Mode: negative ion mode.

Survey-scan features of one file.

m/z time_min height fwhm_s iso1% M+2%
796.584 16.60 8.1e0 4 - -
195.819 16.61 2.2e1 7 - -
465.335 16.62 2.8e1 3 - -
926.239 16.62 1.9e1 2 - -
125.930 16.63 2.1e1 5 - -
691.540 16.63 2.1e1 3 - -
195.813 16.63 2.1e1 7 - -
178.847 16.63 1.1e1 6 - -
132.925 16.63 1.1e1 3 - -
682.538 16.63 1.2e1 8 - -
667.520 16.63 9.1e0 5 - -
137.891 16.63 7.1e0 3 - -
325.193 16.64 2.7e1 4 - -
789.214 16.64 1.4e1 3 - -
697.526 16.65 2.1e1 5 - -
180.843 16.65 6.1e0 4 - -
201.861 16.66 2.4e1 5 - -
120.901 16.66 5.1e0 5 - -
698.559 16.68 1.1e1 2 - -
574.450 16.68 1.1e1 5 - -
132.872 16.69 1.0e1 7 - -
123.907 16.69 1.0e1 3 - -
339.194 16.69 9.1e0 5 - -
406.272 16.70 3.3e1 3 - -
496.333 16.70 1.0e1 4 - -
727.502 16.70 9.1e0 5 - -
915.698 16.71 1.5e1 3 - -
265.152 16.71 1.0e1 3 - -
264.166 16.71 1.0e1 6 - -
425.113 16.71 9.1e0 5 - -
201.857 16.72 2.9e1 6 - -
125.929 16.72 1.4e1 12 - -
459.333 16.72 1.3e1 4 - -
695.545 16.73 1.8e1 4 - -
760.624 16.73 1.2e1 7 - -
195.819 16.74 1.1e1 5 - -
395.269 16.74 8.1e0 5 - -
423.335 16.74 3.7e1 5 - -
811.434 16.74 1.0e1 5 - -
197.808 16.75 1.8e1 6 - -
761.632 16.75 1.2e1 7 - -
202.870 16.75 6.1e0 4 - -
901.675 16.76 2.7e1 12 - -
926.260 16.77 2.2e1 4 - -
236.825 16.77 1.3e1 4 - -
916.634 16.78 3.5e1 4 - -
234.828 16.78 2.8e1 4 - -
457.323 16.78 8.1e0 4 - -
919.677 16.79 1.2e1 4 - -
583.430 16.79 7.1e0 5 - -
222.844 16.79 1.8e1 6 - -
277.149 16.79 1.1e1 6 - -
369.302 16.79 9.2e0 3 - -
183.864 16.80 9.0e0 4 - -
135.898 16.82 1.7e1 6 - -
407.277 16.83 1.8e1 14 - -
182.989 16.83 1.5e1 4 - -
496.339 16.83 1.0e1 4 - -
137.894 16.83 8.1e0 4 - -
926.247 16.84 2.1e1 8 - -
349.249 16.84 6.5e0 4 - -
197.816 16.84 1.9e1 3 - -
700.485 16.84 9.1e0 4 - -
485.281 16.85 2.6e1 5 - -
184.862 16.85 1.9e1 9 - -
118.932 16.85 8.6e0 6 - -
218.830 16.86 3.4e1 4 - -
698.525 16.86 2.7e1 6 - -
527.403 16.86 2.4e1 5 - -
223.032 16.86 1.1e1 4 - -
467.333 16.87 2.5e1 4 - -
473.269 16.87 1.1e1 5 - -
639.460 16.88 2.0e1 5 - -
671.522 16.88 8.1e0 4 - -
144.926 16.89 4.1e1 16 - -
465.346 16.89 3.7e1 4 - -
715.175 16.89 7.9e0 5 - -
807.639 16.90 2.4e1 5 - -
627.442 16.90 1.4e1 4 - -
114.935 16.90 1.2e1 8 - -
713.190 16.90 2.9e1 9 - -
807.654 16.90 2.7e1 5 - -
670.515 16.90 1.7e1 4 - -
495.324 16.90 1.4e1 4 - -
641.471 16.90 1.3e1 3 - -
197.849 16.90 8.9e0 4 - -
779.555 16.90 5.6e0 4 - -
102.934 16.91 1.1e1 4 - -
145.927 16.91 1.0e1 4 - -
395.270 16.92 7.1e0 5 - -
137.896 16.93 1.2e1 4 - -
235.829 16.94 1.3e1 5 - -
197.812 16.95 1.4e1 4 - -
669.498 16.95 2.9e1 4 - -
667.510 16.95 1.6e1 4 - -
599.372 16.95 1.5e1 4 - -
132.903 16.95 1.2e1 4 - -
486.298 16.95 9.1e0 4 - -
1002.264 16.95 7.1e0 4 - -
577.459 16.96 2.0e1 4 - -
160.921 16.96 8.1e0 6 - -
815.606 16.97 9.0e0 4 - -
572.442 16.98 3.6e1 5 - -
325.192 17.00 2.6e1 14 - -
680.425 17.00 8.9e0 4 - -
222.838 17.01 1.6e1 5 - -
125.900 17.01 8.1e0 4 - -
808.656 17.01 1.4e1 11 - -
599.411 17.01 1.4e1 3 - -
125.931 17.01 1.3e1 5 - -
1001.284 17.01 1.3e1 8 - -
505.340 17.01 8.1e0 3 - -
681.538 17.02 2.7e1 5 - -
162.843 17.02 2.6e1 5 - -
325.187 17.02 2.2e1 3 - -
132.868 17.02 2.0e1 5 - -
176.839 17.02 1.1e1 5 - -
919.687 17.02 7.1e0 4 - -
195.814 17.03 3.3e1 3 - -
407.277 17.03 2.3e1 3 - -
760.632 17.03 1.9e1 3 - -
795.599 17.03 1.9e1 5 - -
790.258 17.03 7.1e0 8 - -
160.846 17.04 2.0e1 3 - -
759.630 17.04 2.0e1 6 - -
293.185 17.04 1.8e1 5 - -
917.692 17.04 9.1e0 6 - -
118.935 17.04 8.8e0 5 - -
585.384 17.05 3.8e1 5 - -
901.698 17.05 2.1e1 3 - -
859.587 17.05 1.7e1 5 - -
299.268 17.05 9.1e0 6 - -
683.523 17.06 3.9e1 12 - -
682.520 17.06 1.8e1 3 - -
178.843 17.06 1.8e1 4 - -
565.269 17.06 7.1e0 4 - -
339.202 17.07 1.7e1 12 - -
1003.262 17.07 7.3e0 4 - -
236.822 17.08 3.2e1 7 - -
759.618 17.08 2.5e1 6 - -
695.541 17.08 2.2e1 6 - -
691.543 17.08 2.2e1 4 - -
198.862 17.08 2.0e1 5 - -
926.250 17.08 1.9e1 4 - -
197.860 17.08 1.2e1 5 - -
668.543 17.09 1.3e1 4 - -
723.580 17.09 1.1e1 3 - -
693.536 17.09 7.1e0 4 - -
535.316 17.09 7.0e0 3 - -
653.474 17.10 1.5e1 5 - -
459.320 17.11 5.5e0 4 - -
627.463 17.12 1.0e1 5 - -
805.215 17.12 7.1e0 4 - -
201.864 17.12 3.7e1 5 - -
125.927 17.12 1.2e1 3 - -
714.517 17.12 1.0e1 5 - -
433.339 17.12 5.1e0 5 - -
132.873 17.13 1.6e1 6 - -
637.143 17.13 1.4e1 4 - -
195.814 17.13 1.3e1 4 - -
118.929 17.13 1.2e1 4 - -
160.850 17.13 9.1e0 5 - -
902.680 17.14 1.5e1 4 - -
202.868 17.14 1.4e1 3 - -
733.507 17.14 6.1e0 4 - -
118.905 17.15 3.1e1 8 - -
468.338 17.15 1.5e1 5 - -
727.525 17.15 1.1e1 8 - -
645.557 17.15 1.1e1 4 - -
137.897 17.16 1.8e1 12 - -
293.180 17.16 1.5e1 7 - -
682.541 17.16 1.2e1 5 - -
649.251 17.17 2.6e1 6 - -
137.891 17.17 1.6e1 3 - -
573.188 17.17 1.1e1 3 - -
571.381 17.17 2.0e1 6 - -
150.890 17.17 1.7e1 5 - -
667.520 17.17 1.4e1 3 - -
541.424 17.17 1.0e1 5 - -
162.843 17.18 1.1e1 8 - -
236.824 17.20 2.7e1 4 - -
713.183 17.21 2.4e1 4 - -
654.515 17.21 9.1e0 3 - -
1001.281 17.22 1.1e1 4 - -
102.935 17.23 1.8e1 9 - -
202.867 17.23 1.3e1 7 - -
223.845 17.23 6.1e0 5 - -
437.348 17.23 3.3e1 5 - -
691.543 17.23 2.6e1 3 - -
220.824 17.23 2.2e1 4 - -
114.937 17.23 1.6e1 18 - -
577.440 17.23 1.3e1 6 - -
195.816 17.23 9.1e0 4 - -
568.456 17.23 5.1e0 4 - -
485.293 17.24 3.9e1 7 - -
263.167 17.24 3.0e1 5 - -
572.453 17.24 2.4e1 3 - -
219.831 17.24 1.7e1 9 - -
613.428 17.24 1.4e1 6 - -
325.190 17.25 2.5e1 4 - -
